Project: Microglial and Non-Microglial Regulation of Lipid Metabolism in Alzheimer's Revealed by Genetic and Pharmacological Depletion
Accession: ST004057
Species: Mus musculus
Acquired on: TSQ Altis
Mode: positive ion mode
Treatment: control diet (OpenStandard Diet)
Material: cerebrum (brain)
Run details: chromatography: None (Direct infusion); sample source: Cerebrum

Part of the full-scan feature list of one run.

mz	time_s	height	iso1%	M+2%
927.0	399	2.4e5	-	-
978.9	399	2.4e5	87	-
873.0	399	2.3e5	-	-
912.3	399	2.2e5	-	-
601.3	400	3.2e5	56	-
877.1	400	2.7e5	-	-
893.7	400	2.5e5	-	-
993.7	400	2.4e5	90	-
962.5	400	2.3e5	-	-
968.8	400	2.3e5	-	-
923.2	400	2.2e5	-	-
924.2	400	2.2e5	-	-
998.8	400	2.2e5	-	-
730.6	401	6.0e5	-	-
862.9	401	3.3e5	-	-
651.5	401	2.7e5	-	-
901.6	401	2.7e5	-	-
875.4	401	2.5e5	-	-
956.9	401	2.4e5	-	-
930.1	401	2.2e5	-	-
873.8	402	2.2e5	-	-
985.9	403	2.5e5	-	-
936.2	403	2.3e5	-	-
952.6	403	2.2e5	-	-
732.8	404	3.5e5	-	-
878.1	404	2.2e5	-	-
751.7	405	5.3e5	-	-
882.5	405	2.8e5	-	-
969.2	405	2.5e5	-	-
690.7	405	2.3e5	-	-
968.3	405	2.2e5	-	-
884.3	406	2.4e5	-	-
897.8	406	2.3e5	-	-
934.6	406	2.2e5	-	-
937.2	406	2.2e5	-	-
915.4	406	2.7e5	-	-
902.5	407	2.6e5	-	-
926.7	407	2.5e5	89	-
712.0	407	2.4e5	-	-
727.3	407	2.2e5	-	-
906.3	407	2.2e5	-	-
886.2	408	2.5e5	-	-
962.6	408	2.3e5	-	-
989.7	408	2.2e5	-	-
846.8	409	3.3e5	-	-
716.2	409	2.4e5	-	-
911.4	409	2.3e5	-	-
951.9	410	2.5e5	-	-
826.7	410	4.4e5	-	-
728.5	410	2.6e5	-	-
719.2	410	2.4e5	-	-
902.9	410	2.3e5	-	-
969.6	410	2.2e5	-	-
746.3	411	8.6e5	-	-
913.6	411	4.6e5	-	-
891.0	411	2.3e5	84	-
954.6	411	2.2e5	-	-
896.5	412	3.7e5	-	-
911.0	412	2.9e5	-	-
925.3	412	2.3e5	-	-
937.2	412	2.2e5	-	-
907.7	412	2.2e5	-	-
732.7	413	3.6e5	-	-
923.6	413	2.5e5	-	-
729.1	413	2.4e5	-	-
978.9	413	2.2e5	-	-
895.6	414	3.0e5	-	-
873.7	414	2.5e5	-	-
721.7	414	2.4e5	-	-
991.5	414	2.4e5	-	-
929.6	414	2.3e5	-	-
887.6	414	2.5e5	-	-
940.2	414	2.3e5	-	-
870.5	415	3.2e5	-	-
688.8	415	2.6e5	-	-
970.9	415	2.3e5	-	-
931.7	415	2.3e5	-	-
909.2	416	2.4e5	-	-
639.0	416	2.3e5	-	-
703.4	416	2.3e5	-	-
941.8	417	2.6e5	89	-
715.7	417	2.4e5	-	-
923.3	417	2.4e5	80	-
987.6	417	2.2e5	-	-
894.1	417	2.2e5	-	-
703.1	417	2.2e5	-	-
932.1	417	2.2e5	-	-
910.6	418	2.8e5	-	-
886.6	418	2.7e5	-	-
950.5	418	2.6e5	-	-
920.4	418	2.4e5	-	-
904.8	418	2.4e5	-	-
948.7	418	2.3e5	-	-
875.8	418	2.3e5	-	-
916.7	418	2.2e5	-	-
686.6	418	2.2e5	-	-
827.0	418	3.4e5	-	-
707.2	418	3.1e5	-	-
621.4	418	2.8e5	-	-
892.6	418	2.8e5	-	-
977.1	418	2.3e5	-	-
904.1	418	2.3e5	-	-
667.2	418	2.2e5	-	-
627.5	418	2.2e5	-	-
746.6	419	1.3e6	-	-
868.2	419	2.9e5	-	-
883.5	419	2.4e5	-	-
990.5	419	2.4e5	-	-
970.5	419	2.2e5	-	-
913.6	420	4.4e5	-	-
905.6	420	2.5e5	90	-
917.7	420	2.3e5	-	-
714.4	420	2.2e5	-	-
951.6	420	2.2e5	-	-
691.1	541	2.4e5	-	-
972.0	541	2.3e5	-	-
898.3	541	2.3e5	-	-
938.5	541	2.2e5	-	-
451.1	543	2.9e5	-	-
829.0	544	2.8e5	-	-
908.3	544	2.6e5	-	-
551.2	544	2.5e5	-	-
944.7	545	2.2e5	-	-
939.4	545	2.2e5	-	-
689.5	547	2.6e5	-	-
894.1	547	2.3e5	-	-
859.4	547	2.3e5	-	-
870.2	548	2.8e5	-	-
936.5	548	2.4e5	-	-
750.8	551	4.1e5	-	-
715.4	553	2.9e5	-	-
897.9	553	2.8e5	-	-
687.8	553	2.6e5	-	-
978.8	553	2.4e5	-	-
536.3	553	2.2e5	-	-
425.2	554	6.3e5	-	-
895.7	556	2.9e5	-	-
704.2	556	2.4e5	-	-
932.6	557	2.2e5	-	-
976.6	558	2.2e5	94	-
869.7	560	2.6e5	-	-
938.3	560	2.3e5	-	-
874.9	560	2.2e5	-	-
361.2	561	2.7e5	-	-
940.5	561	2.5e5	-	-
973.2	561	2.5e5	63	-
958.4	562	2.2e5	92	-
752.8	564	5.4e5	-	-
691.5	564	3.0e5	-	-
730.6	565	6.7e5	-	-
453.2	565	2.8e5	-	-
718.1	565	2.4e5	-	-
868.6	566	2.9e5	-	-
965.5	567	2.3e5	-	-
882.8	567	2.3e5	-	-
915.0	569	3.6e5	-	-
876.4	569	2.8e5	-	-
691.8	571	2.3e5	-	-
864.6	573	3.7e5	-	-
717.4	573	3.1e5	-	-
867.8	573	2.4e5	-	-
935.6	573	2.3e5	-	-
926.4	573	2.2e5	-	-
986.7	573	2.2e5	-	-
902.9	573	2.2e5	-	-
890.7	574	3.0e5	-	-
911.6	574	2.7e5	-	-
896.1	574	2.7e5	84	-
941.8	574	2.5e5	-	-
908.5	574	2.3e5	82	-
984.8	575	2.2e5	-	-
871.3	575	2.2e5	-	-
964.5	575	2.2e5	-	-
691.1	577	2.8e5	-	-
373.1	577	2.6e5	-	-
903.6	577	2.5e5	-	-
894.8	577	2.5e5	-	-
601.6	577	2.3e5	-	-
825.5	578	3.9e5	-	-
878.4	578	2.7e5	-	-
874.5	578	2.6e5	89	-
879.9	578	2.4e5	-	-
403.2	578	2.2e5	-	-
997.5	578	2.2e5	-	-
377.2	579	1.2e6	-	-
707.5	579	3.3e5	-	-
362.2	579	2.7e5	-	-
899.1	579	2.7e5	-	-
938.6	579	2.4e5	-	-
980.0	579	2.2e5	-	-
365.1	580	2.2e6	20	-
491.3	580	3.0e5	-	-
872.6	584	3.1e5	-	-
411.1	584	2.7e5	-	-
599.1	584	2.6e5	-	-
893.1	584	2.5e5	-	-
925.4	584	2.2e5	-	-
746.9	586	1.2e6	-	-
858.6	586	3.4e5	-	-
953.6	586	2.5e5	-	-
433.2	586	2.4e5	-	-
387.0	586	2.3e5	-	-
657.6	586	2.2e5	-	-
981.2	586	2.2e5	90	-
959.3	586	2.2e5	-	-
355.2	587	3.2e5	-	-
704.7	588	2.5e5	-	-
876.3	588	2.5e5	-	-
744.8	590	3.6e5	-	-
962.2	590	2.2e5	90	-
363.3	591	3.5e6	-	-
717.1	591	2.3e5	-	-
942.5	591	2.2e5	-	-
729.7	592	3.1e5	-	-
958.5	592	2.2e5	-	-
379.2	593	4.3e5	-	-
369.1	593	2.8e5	-	-
956.5	593	2.2e5	-	-
459.3	595	3.3e5	-	-
721.7	595	2.6e5	-	-
845.7	596	3.3e5	-	-
883.3	597	2.5e5	-	-
904.6	597	2.4e5	-	-
873.5	597	2.4e5	-	-
923.2	597	2.3e5	-	-
906.9	597	2.3e5	-	-
972.2	597	2.3e5	88	-
350.2	599	4.8e6	23	-
447.3	599	2.6e5	-	-
933.1	599	2.3e5	-	-
711.7	600	4.3e5	-	-
874.7	600	3.4e5	-	-
409.2	600	2.7e5	-	-
886.2	600	2.5e5	-	-
946.6	600	2.5e5	84	-
928.9	600	2.4e5	-	-
463.2	600	2.3e5	-	-
940.0	600	2.3e5	-	-
715.5	600	2.3e5	-	-
357.1	600	2.3e5	-	-
912.0	600	2.2e5	-	-
970.1	600	2.2e5	-	-
746.3	601	9.8e5	-	-
897.4	601	3.4e5	-	-
929.8	601	2.6e5	-	-
691.5	601	2.5e5	-	-
890.4	601	2.3e5	-	-
990.9	601	2.3e5	-	-
951.8	722	2.3e5	-	-
954.8	722	2.2e5	-	-
827.7	723	3.5e5	-	-
688.8	723	3.1e5	-	-
919.8	723	2.2e5	-	-
868.6	724	3.1e5	-	-
601.6	724	2.8e5	-	-
889.6	724	2.7e5	-	-
690.2	724	2.6e5	-	-
878.1	724	2.4e5	-	-
846.8	725	3.4e5	-	-
942.7	725	2.3e5	-	-
826.2	726	3.3e5	-	-
930.6	726	2.6e5	-	-
718.9	726	2.3e5	-	-
971.3	726	2.3e5	-	-
601.2	727	2.9e5	-	-
897.2	727	2.9e5	-	-
906.0	727	2.2e5	-	-
689.3	728	2.9e5	-	-
964.0	728	2.3e5	-	-
948.6	728	2.2e5	-	-
898.1	729	3.0e5	-	-
859.9	730	2.3e5	-	-
867.1	730	2.2e5	-	-
869.9	732	2.4e5	-	-
874.4	734	2.3e5	-	-
982.7	734	2.2e5	-	-
730.2	735	3.3e5	-	-
868.6	735	2.9e5	-	-
863.8	735	2.6e5	-	-
876.9	735	2.3e5	-	-
941.8	736	2.2e5	-	-
882.4	738	2.7e5	-	-
881.4	738	2.2e5	-	-
914.2	740	2.4e5	-	-
710.7	741	9.2e5	-	-
866.3	741	2.7e5	-	-
690.5	741	2.2e5	-	-
944.7	741	2.2e5	-	-
912.8	742	2.6e5	-	-
730.0	743	2.6e5	-	-
728.0	745	2.4e5	-	-
730.3	746	4.7e5	-	-
691.1	746	3.0e5	-	-
551.1	746	2.6e5	-	-
912.5	746	2.3e5	-	-
910.4	748	2.3e5	-	-
903.7	749	2.7e5	-	-
896.0	749	2.3e5	-	-
689.9	749	2.2e5	-	-
575.1	749	2.2e5	-	-
977.7	749	2.2e5	-	-
826.6	750	4.6e5	-	-
865.6	750	3.3e5	-	-
713.5	750	2.6e5	-	-
971.5	750	2.2e5	96	-
828.9	751	3.4e5	-	-
751.5	752	6.7e5	-	-
986.6	753	2.3e5	-	-
645.7	754	2.7e5	-	-
960.7	755	2.7e5	-	-
719.6	755	2.6e5	-	-
948.8	755	2.3e5	-	-
950.1	755	2.3e5	-	-
896.9	756	3.1e5	-	-
954.4	756	2.3e5	-	-
703.4	756	2.2e5	-	-
910.1	756	2.2e5	-	-
704.2	757	2.8e5	-	-
853.4	757	2.5e5	-	-
888.3	757	2.4e5	-	-
961.7	758	2.4e5	-	-
925.8	759	2.3e5	-	-
943.1	759	2.2e5	-	-
974.6	760	2.7e5	-	-
914.3	760	2.6e5	-	-
933.6	760	2.6e5	-	-
717.9	760	2.5e5	-	-
929.7	760	2.4e5	-	-
613.2	760	2.4e5	-	-
998.4	760	2.3e5	-	-
558.6	760	2.3e5	-	-
938.9	760	2.2e5	-	-
972.8	760	2.2e5	-	-
924.8	761	2.4e5	-	-
716.9	761	2.3e5	-	-
687.9	762	2.9e5	-	-
904.6	762	2.9e5	-	-
919.1	762	2.4e5	-	-
720.2	762	2.2e5	-	-
750.8	763	6.0e5	-	-
874.6	763	2.8e5	-	-
690.4	763	2.3e5	-	-
916.1	763	2.2e5	-	-
825.3	764	4.0e5	-	-
985.5	764	2.2e5	-	-
715.6	766	2.4e5	-	-
605.4	768	2.4e5	-	-
601.7	769	2.5e5	-	-
895.8	769	2.4e5	-	-
551.4	770	2.7e5	-	-
852.3	770	2.7e5	-	-
917.8	770	2.7e5	-	-
603.9	770	2.5e5	-	-
691.0	770	2.4e5	-	-
905.0	771	2.3e5	-	-
872.4	772	2.3e5	-	-
880.6	773	3.1e5	-	-
930.7	773	2.4e5	-	-
956.4	774	2.3e5	-	-
875.1	775	2.2e5	-	-
